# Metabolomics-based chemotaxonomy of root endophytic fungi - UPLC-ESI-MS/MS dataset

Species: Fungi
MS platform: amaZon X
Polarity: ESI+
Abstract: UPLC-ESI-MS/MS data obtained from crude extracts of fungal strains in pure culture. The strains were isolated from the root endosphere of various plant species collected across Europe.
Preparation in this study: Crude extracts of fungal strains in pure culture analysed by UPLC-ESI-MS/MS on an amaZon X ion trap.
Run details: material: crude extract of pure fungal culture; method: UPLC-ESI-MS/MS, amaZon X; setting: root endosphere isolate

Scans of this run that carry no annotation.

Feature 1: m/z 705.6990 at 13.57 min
321.1040 14
337.0831 16
350.0268 16
408.2627 16
457.3855 20
525.6483 14
527.3286 17
577.2626 30
631.3507 32
633.3560 28
658.5198 14
659.4371 20
660.3946 14
662.4136 23
667.4088 89
668.3232 38
669.3681 100
670.4297 30
686.3792 22
687.4669 31
688.4164 20
688.6880 14

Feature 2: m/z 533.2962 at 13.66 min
179.0007 61
195.0571 11
207.0009 8
221.1151 7
235.0862 29
236.0883 100
237.0609 13
251.1082 9
305.1463 23
306.2469 7
319.1837 18
321.1351 12
337.2030 47
338.1730 11
365.1443 72
366.1919 9
473.3112 29
487.3787 7
514.3664 11
515.2444 8
517.3668 9
531.3845 33

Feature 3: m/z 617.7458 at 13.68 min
247.1487 41
253.1155 71
261.1157 42
268.3344 41
335.0369 61
360.1582 47
361.3031 58
388.3030 53
393.1478 64
411.2937 69
437.3344 36
441.0845 37
474.0527 48
488.7718 68
499.2684 71
518.6794 55
535.2717 100
574.2482 48
574.4242 50
581.4300 65
599.2362 45
600.0919 37

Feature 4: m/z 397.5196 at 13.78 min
126.1156 31
157.0401 54
161.0216 36
200.0218 39
202.0217 29
234.1468 38
241.0859 100
255.0835 51
270.1714 38
285.9905 43
297.1004 44
311.1159 70
333.1515 56
335.3265 52
351.1330 86
353.1382 44
355.2742 39
377.2759 96
378.1813 45
379.2387 46
380.2643 70
382.1689 77

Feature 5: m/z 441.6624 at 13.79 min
133.1012 25
135.0806 32
161.1628 26
163.1277 39
173.1545 24
175.0591 35
177.0915 33
187.1972 29
189.1221 32
201.1561 23
203.0011 29
215.0859 29
217.1044 35
233.1621 49
235.1299 58
241.1552 37
259.1949 30
285.2225 43
287.1677 100
405.3138 39
423.2383 72
425.2968 33

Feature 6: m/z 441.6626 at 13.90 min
149.1788 29
159.0829 27
189.0745 36
199.1425 23
215.1178 31
231.0893 24
235.1420 31
261.0916 20
269.1633 24
285.0876 20
287.2505 24
342.1537 21
343.0556 26
367.2111 20
395.2808 30
396.2277 19
397.2568 21
405.3685 31
422.3023 44
423.3642 100
424.1774 26
424.4049 50

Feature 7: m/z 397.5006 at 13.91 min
156.9594 20
159.0923 37
173.0565 25
227.1164 36
239.0831 28
245.1041 20
255.1588 31
263.3258 26
269.1240 31
280.2092 25
281.1867 28
312.2644 33
320.0276 20
333.2036 27
336.2039 32
354.3087 100
355.2526 27
377.2939 92
378.2711 64
379.2247 86
380.2154 34
395.2913 25

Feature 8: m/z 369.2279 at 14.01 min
175.1246 40
185.1175 24
187.1107 30
193.1038 22
199.1553 24
213.1477 41
215.1252 19
217.2022 19
227.1576 75
229.1557 45
245.1185 21
255.1840 41
269.1550 57
270.1780 67
271.1730 30
273.1073 38
309.2090 74
313.1956 19
323.2819 89
324.2356 32
349.3546 100
351.2132 92

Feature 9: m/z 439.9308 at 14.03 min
129.0091 21
135.0743 20
159.1647 16
187.0686 16
189.1279 32
191.0059 17
233.0559 43
234.0339 14
257.0955 37
287.1472 20
299.2115 19
301.1346 21
325.0934 15
327.2439 18
331.2898 14
343.2134 24
353.2406 15
378.2251 29
405.2091 23
421.2442 100
422.3120 34
423.2004 15

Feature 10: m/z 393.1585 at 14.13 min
113.1337 6
148.9907 100
149.9983 8
167.0047 25
167.9032 3
168.9414 3
259.7858 3
260.8838 5
279.0565 48
280.0782 8
281.1541 40
282.1231 8

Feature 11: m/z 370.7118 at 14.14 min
111.0504 44
129.0069 100
147.0380 67
163.1004 2
240.1250 3
241.0769 23
259.1082 54
260.0744 5
353.3384 3

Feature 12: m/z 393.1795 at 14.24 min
113.1383 14
148.9920 100
149.9664 17
167.0131 31
168.9787 5
195.0623 3
255.0631 3
259.8999 7
260.8793 13
261.3289 2
261.7557 4
268.1152 17
269.1781 4
278.2021 9
279.0133 66
280.0793 6
281.1140 65
282.1418 4
347.3035 3
375.4119 4

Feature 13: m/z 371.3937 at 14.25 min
111.0530 43
129.0463 100
147.0347 68
148.0254 3
207.1285 2
231.2918 2
241.0568 34
245.1384 2
259.0613 79
270.2282 3
313.2849 2
323.2263 6
324.2164 2
333.2407 2
351.2221 10
353.1981 4

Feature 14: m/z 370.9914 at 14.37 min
111.1180 40
125.0642 7
128.9879 78
147.0215 44
161.0223 8
165.0870 9
170.8346 9
189.0362 7
241.0810 40
259.1266 30
269.1196 12
278.9906 10
297.1486 10
313.3406 9
334.2446 7
344.1787 10
347.1469 9
351.2887 100
352.1760 25
352.3625 11
353.1799 16
366.9125 7

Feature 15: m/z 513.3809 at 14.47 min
240.2295 27
241.3034 4
422.4987 100
479.3638 12
495.4017 2
511.1993 46

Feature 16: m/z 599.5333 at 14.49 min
259.1637 7
271.1375 11
311.1690 11
313.1476 23
327.2417 9
329.1687 33
333.0327 10
369.1802 18
371.1873 100
372.2217 25
391.0389 7
423.1980 11
432.2886 17
493.2191 13
511.2150 7
555.2496 18
563.2835 11
579.3336 9
580.2083 6
581.3937 7
582.3885 10
597.2978 8

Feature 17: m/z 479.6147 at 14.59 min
197.1158 100
198.1106 17
204.1470 15
239.1320 28
255.0328 10
283.2193 15
321.0232 13
339.0770 9
367.2090 10
378.1155 13
404.8903 10
421.3726 18
433.2403 34
434.2993 11
435.3103 22
436.3928 15
444.3676 10
460.4631 20
460.9036 11
461.2862 32
462.3075 23
463.3517 28

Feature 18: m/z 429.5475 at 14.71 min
149.1286 12
157.0436 11
159.1568 13
163.0706 9
173.1118 12
175.1764 15
185.1209 17
199.1462 11
201.1566 9
203.1276 10
239.2027 10
253.1973 12
271.1683 10
295.1818 9
299.2385 9
323.2066 8
331.2222 9
369.3329 13
393.3042 73
394.3257 24
411.3591 100
412.3255 30

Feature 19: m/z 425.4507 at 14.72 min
147.1458 9
176.9282 8
185.2092 8
187.0921 12
189.0531 9
205.0659 10
215.1240 9
267.1395 9
305.0530 9
307.2093 9
309.0848 9
356.2717 10
361.3203 12
363.1530 10
365.1891 29
387.3329 18
389.3655 10
405.2733 10
406.2949 11
407.2579 100
408.2462 13
423.1456 56

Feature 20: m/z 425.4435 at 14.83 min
161.0280 9
185.0987 22
215.0196 21
238.2092 12
244.2322 13
282.2093 10
285.3000 9
365.4126 10
366.3986 13
367.2803 10
379.2205 24
382.2663 24
383.2644 12
385.3657 11
388.3970 19
389.2420 10
398.3656 9
405.3748 17
407.3658 100
408.1867 22
409.2360 21
423.2055 44

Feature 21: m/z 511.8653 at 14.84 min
197.0876 10
208.9964 8
255.1587 100
256.1846 24
257.2724 11
283.0868 28
284.2684 10
303.1201 12
311.3228 15
313.0843 9
327.0554 15
371.2500 16
401.1485 8
407.3331 10
423.3264 8
453.2784 18
467.1428 13
477.3212 30
492.6754 8
493.3576 20
494.3127 15
495.4284 14

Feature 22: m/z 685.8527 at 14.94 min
305.2723 29
405.1156 20
419.2022 14
420.2097 13
429.8342 14
593.5029 27
597.3037 12
599.2473 64
605.2406 27
615.2462 16
640.2630 63
640.5010 18
641.1612 13
643.2295 14
647.3760 23
651.3975 100
666.5712 52
667.7703 26
669.4951 20
681.5020 13
683.2424 26
683.5182 38

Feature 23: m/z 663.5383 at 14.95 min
336.1471 5
449.2479 3
495.2874 32
496.2626 19
549.3066 5
550.2961 2
551.2949 100
551.9239 4
552.2604 32
607.3185 99
608.2872 30

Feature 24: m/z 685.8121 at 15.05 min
196.1147 33
337.0977 26
347.1468 34
403.1781 35
416.2217 25
430.3031 36
441.1785 23
445.2025 24
567.3656 26
599.2136 72
600.1674 35
611.2591 29
615.3948 25
621.2437 26
623.3806 66
640.2033 100
641.2667 32
648.5411 36
651.3995 43
666.7801 34
667.4329 58
683.3185 45

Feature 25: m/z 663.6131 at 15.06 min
336.1706 12
337.1648 2
449.2201 4
495.2478 25
496.2575 19
497.2524 4
549.2604 18
551.2896 88
552.2563 32
553.2885 4
607.3129 100
608.2836 27
609.4349 2

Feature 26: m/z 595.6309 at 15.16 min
212.9991 2
255.1439 29
271.0887 13
313.1664 100
314.1744 11
355.2471 3
469.1230 3
509.1899 10
511.2231 6
537.2418 2
576.8221 3
577.2178 15
578.3441 6
579.3208 3
584.8265 2
585.3864 6

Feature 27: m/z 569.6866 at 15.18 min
255.1053 32
271.1631 16
287.1537 5
305.1498 5
312.2821 10
313.1576 100
314.1317 11
357.2020 15
371.1591 9
372.3045 4
490.2758 4
497.1577 4
511.2468 6
525.2559 4
533.3013 4
535.3357 31
550.5511 25
551.1830 5
551.5162 7
552.3269 4
553.3392 7
554.1802 4

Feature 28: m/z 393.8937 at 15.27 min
134.0933 18
135.0911 3
199.0981 10
211.0879 8
213.1836 3
225.0711 3
227.1172 5
241.1595 3
251.1992 7
253.0937 4
267.1378 20
268.1213 100
269.1566 44
270.1509 5
283.2169 4
291.1905 5
309.1942 6
322.2064 9
323.1983 13
335.2297 20
336.2438 4
375.3078 5

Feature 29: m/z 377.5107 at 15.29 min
155.0177 5
183.1016 11
185.1153 6
195.0866 8
197.1523 7
211.0881 5
213.1178 9
227.1545 12
237.1530 9
251.1244 48
252.1968 10
253.1807 25
269.2017 9
283.2131 17
293.1943 100
294.1597 27
297.2151 12
298.1519 6
307.1757 23
308.2328 5
311.1876 7
335.2505 10

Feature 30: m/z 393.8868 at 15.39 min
134.1153 16
171.1625 3
199.0577 5
211.1068 7
225.1070 3
227.1855 5
235.1113 4
249.0810 4
251.1113 5
253.0843 4
265.1469 3
267.1341 26
268.1219 100
269.1469 37
270.2008 3
283.1802 6
291.2177 4
309.1430 3
322.1754 4
323.1680 9
335.3055 12
375.3204 5

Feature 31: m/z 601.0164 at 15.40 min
349.1346 28
350.1698 3
459.4195 6
599.2081 100

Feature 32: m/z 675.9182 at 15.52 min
218.0434 12
336.1222 100
337.0905 16
350.1093 52
351.0894 7
354.1705 12
369.1663 6
419.1339 12
449.2099 16
450.2328 9
463.2842 20
541.2290 11
549.2477 30
563.2178 75
564.2448 26
637.3384 6
637.5590 7
638.4442 12
639.2153 5
639.5256 7
641.0663 22
656.4161 9

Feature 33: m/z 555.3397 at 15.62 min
236.9730 26
283.1469 25
297.0575 46
327.0670 63
352.3326 35
377.1052 24
379.1204 25
429.3121 26
439.2455 24
449.2498 25
468.1632 54
492.3624 26
493.2911 92
508.2819 25
509.3398 43
511.2119 90
519.3728 100
535.3796 38
537.0464 27
537.4055 42
538.5284 26
553.3875 32

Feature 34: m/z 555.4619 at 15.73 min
177.0338 17
239.0845 15
259.9593 19
270.2971 31
283.3410 16
287.0745 20
319.2407 20
334.1780 18
347.1471 16
354.1780 17
361.0219 18
366.9776 24
385.0622 17
467.1681 34
493.1852 15
508.3901 28
511.2340 100
519.3764 18
535.6058 17
537.4618 20
538.4058 16
539.3064 22

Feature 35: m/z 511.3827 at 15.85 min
256.1843 22
257.3016 18
270.2114 28
283.2347 52
284.2314 29
303.1125 26
305.1349 17
327.1179 41
343.0844 23
345.0536 21
409.2094 17
421.1301 20
433.4182 35
451.2372 23
464.3901 19
467.1821 100
491.2365 17
493.2089 19
493.4417 16
494.3010 32
495.1674 22
495.4110 21

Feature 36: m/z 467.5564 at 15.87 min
137.1484 16
189.0892 15
235.1255 18
236.0927 19
239.0712 100
259.1038 44
283.1002 70
310.9950 33
341.2650 16
350.1158 16
355.0655 45
379.2216 20
401.1670 17
420.9857 15
421.2483 39
421.4523 16
423.1731 32
424.2561 19
426.4534 18
449.2545 54
450.3629 39
451.2495 60

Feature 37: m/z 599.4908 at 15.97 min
255.1650 19
280.1781 14
313.2439 77
314.1765 17
317.1991 36
320.2407 14
391.2239 20
405.1622 57
415.2296 20
433.2664 63
467.1709 17
493.2432 26
511.2096 36
537.2798 21
552.3690 16
553.3392 17
555.1652 50
556.1985 29
563.4860 14
581.4392 31
582.2959 29
597.4515 100

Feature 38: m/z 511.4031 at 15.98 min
256.2588 17
257.2981 17
270.2889 16
271.2556 17
283.1343 100
327.1385 49
343.1355 47
373.0262 14
389.3360 18
421.1895 22
423.2514 18
449.2560 20
452.4380 19
465.2161 43
466.1362 15
467.2003 84
492.4333 36
493.3918 64
494.4297 18
495.3109 34
500.8969 15
507.2864 29

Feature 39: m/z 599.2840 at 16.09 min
255.0487 22
256.2179 3
271.1004 17
272.0905 3
313.1346 100
314.1010 20
315.0595 4
405.1350 3
429.7104 3
433.2564 16
467.2156 4
493.3527 4
511.1608 3
512.3032 3
527.4380 6
528.3883 3
543.2954 6
555.1752 8
556.2844 4
573.8557 3
582.5802 3
597.3889 21

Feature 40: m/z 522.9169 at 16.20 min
268.2814 2
270.3097 68
271.2460 10
272.2084 3
296.3707 4
298.3424 100
299.3532 19
365.1538 2
381.0898 6
421.2025 3
422.9295 2
506.3904 2

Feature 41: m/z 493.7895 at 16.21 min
269.1282 15
270.1580 3
381.2406 100
382.2133 21
383.2247 3

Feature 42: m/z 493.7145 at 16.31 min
243.1154 2
269.0796 14
381.2164 100
382.2231 19
383.1591 3
475.3831 9
476.2917 2

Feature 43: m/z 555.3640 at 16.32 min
258.9817 19
266.1470 28
327.2073 56
347.2531 32
363.0883 35
371.1254 76
385.2453 19
387.0180 29
405.2146 26
467.1405 21
472.1086 26
473.4591 19
483.2833 32
497.4916 19
511.1904 100
519.4746 26
526.6467 19
536.2942 24
537.1071 48
537.4904 34
538.2941 19
553.4067 32

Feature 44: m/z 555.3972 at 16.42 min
222.0348 18
298.2882 23
299.2801 23
303.1404 19
327.0934 24
347.0830 21
385.3589 29
387.0139 17
405.2140 20
409.3823 19
425.3734 13
439.4582 20
440.2722 17
496.4448 13
509.3156 17
511.2391 100
512.2122 21
519.4418 34
536.2620 17
537.2672 15
539.3009 34
553.1990 21

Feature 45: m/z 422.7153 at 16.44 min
134.0761 40
135.1411 7
148.0542 9
170.0696 3
177.0273 2
194.0883 2
195.0638 3
252.1677 2
296.2072 13
297.2539 4
322.2437 13
323.2722 4
336.2117 100
337.2645 42
338.3201 6
350.3129 6
351.2642 7
352.2629 3
377.2124 4
377.4203 2

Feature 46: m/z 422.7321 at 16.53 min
134.1174 26
135.1100 2
148.1184 14
162.1044 3
252.0576 2
296.1599 6
322.2339 10
323.1687 5
336.2294 100
337.2436 39
338.3065 6
350.2852 14
351.1844 6
352.2834 3
363.1784 2

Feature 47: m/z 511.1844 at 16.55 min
177.0454 26
215.1317 28
253.2913 25
256.2524 23
283.1008 100
303.0386 34
327.2387 92
343.0267 32
379.1614 25
391.2565 22
405.1781 55
423.1241 35
425.1328 24
447.1909 38
449.1734 58
465.3178 39
467.2267 93
468.1994 30
492.4009 29
493.4027 23
494.3530 26
495.2224 43

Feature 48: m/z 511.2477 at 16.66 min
215.0527 23
256.2238 25
259.0757 16
283.1011 100
303.2786 18
327.1337 68
342.2812 17
343.1535 37
361.2223 17
362.2156 21
367.1124 17
371.0759 26
453.2718 26
465.3596 42
466.2600 25
467.2524 84
492.4379 22
493.2306 49
493.4272 38
494.3974 15
495.3372 46
507.2388 38

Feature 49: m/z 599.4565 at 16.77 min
294.2010 11
330.8268 14
359.2871 12
371.1662 19
405.1607 18
415.2645 12
423.2759 12
467.2171 13
507.4097 29
538.2938 23
553.3953 36
555.1805 100
555.4230 20
556.2267 41
565.4570 87
567.2834 22
579.3608 12
581.3374 29
582.4109 17
589.8041 12
595.5924 15
597.3894 17

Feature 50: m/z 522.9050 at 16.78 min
268.2678 4
270.3048 96
271.2965 12
283.1295 3
298.3111 100
300.2299 4
357.1004 6
365.2045 3
381.1389 3
402.2097 3
431.1442 3
437.2486 4
463.3288 6
464.3623 3
476.4738 7
479.4537 4
491.1289 3
501.8033 3
504.2885 6
506.3289 4
512.0845 3
521.3137 3

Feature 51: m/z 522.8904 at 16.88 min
173.0217 3
177.0218 3
270.3119 90
271.3296 13
283.0547 4
296.2933 4
298.3068 100
299.3335 26
300.1865 5
312.2304 4
327.1781 3
357.1328 3
381.0583 4
382.0694 5
451.3345 3
463.1071 4
478.1858 3
479.2998 4
499.8033 3
503.1961 5
504.4026 16
521.2322 5

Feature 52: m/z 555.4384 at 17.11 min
240.0115 17
298.3376 16
327.1404 44
347.0814 24
371.1610 49
387.0962 17
395.7105 14
406.1464 17
453.1017 12
465.2629 18
467.1409 23
468.1722 14
479.3553 13
493.1877 22
511.2187 100
512.2605 17
536.3475 23
537.2775 13
538.2362 16
538.4506 29
539.3123 27
539.4474 20

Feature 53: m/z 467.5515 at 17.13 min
161.1121 31
173.0791 36
231.1711 23
236.0811 32
239.0909 89
259.0284 45
283.1309 100
311.0669 40
335.2466 24
341.1270 23
355.1013 33
421.2660 99
423.0178 70
423.3344 28
431.4009 29
449.2322 57
450.0980 30
450.3628 32
450.7789 24
451.3324 77
463.2596 71
465.2603 25

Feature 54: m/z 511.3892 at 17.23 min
198.9917 16
239.0359 16
269.1461 23
283.1017 100
327.1715 32
340.7717 18
342.9044 15
343.0882 28
345.0083 24
371.1190 30
379.0933 21
423.1310 19
427.9921 16
442.1696 16
449.2051 32
465.2943 21
467.1948 54
468.1992 18
493.1113 36
493.3215 19
494.3637 26
495.3428 64

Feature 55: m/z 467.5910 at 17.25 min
172.0364 22
177.1607 25
231.1399 29
236.0827 35
239.1067 44
259.0874 31
283.1304 67
311.0526 35
335.0639 22
341.1513 33
349.1292 23
355.0543 46
379.1059 34
405.2166 27
409.3618 26
420.7264 25
421.2090 100
423.1413 60
435.1902 22
449.3343 41
450.4154 31
451.3422 81

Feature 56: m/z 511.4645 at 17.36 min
256.2250 17
283.1523 100
284.1700 34
303.1082 16
324.1832 16
327.1467 70
343.0463 27
344.7686 20
371.1484 21
423.1412 17
425.0714 17
449.2863 33
465.2730 40
466.3552 18
467.2069 91
468.0615 18
491.3023 26
493.2654 42
493.4408 19
495.2288 36
507.2676 38
509.2039 33

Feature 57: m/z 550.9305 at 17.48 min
199.0438 2
215.0700 3
226.9594 2
271.2025 3
287.0402 3
298.3189 100
299.2700 16
343.1484 5
355.0228 2
391.1306 2
393.0901 3
425.1418 9
449.3456 5
463.3924 2
465.2132 13
467.1864 3
489.2632 3
507.3686 18
526.6780 2
532.4241 2
533.2537 17
534.1991 6

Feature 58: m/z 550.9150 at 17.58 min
236.8905 2
271.1191 3
296.3350 6
298.3384 100
299.3118 10
343.2036 3
393.0724 2
425.1914 11
449.3488 3
464.6790 2
465.2004 10
467.1593 8
507.3215 4
533.1937 17
534.2677 8
535.1592 4

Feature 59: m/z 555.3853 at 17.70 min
222.0222 35
283.0600 28
313.0156 34
336.1781 23
347.1321 56
369.7245 32
371.1029 29
388.0979 24
397.8968 24
423.1950 54
449.1129 30
467.2661 30
477.9904 23
491.4944 31
491.8997 23
509.3322 25
511.2654 100
518.3810 27
535.2035 28
537.4978 42
538.3467 36
547.8969 26

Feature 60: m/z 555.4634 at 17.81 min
282.2316 17
312.2718 15
369.1826 31
423.2191 18
424.3208 36
425.6581 17
429.3876 16
461.2094 18
483.1741 20
491.4322 19
493.1993 16
511.2561 100
514.9159 17
517.3660 16
520.3969 16
534.1440 19
534.4977 25
537.4374 43
538.4888 20
539.2618 32
546.3721 19
549.6984 16
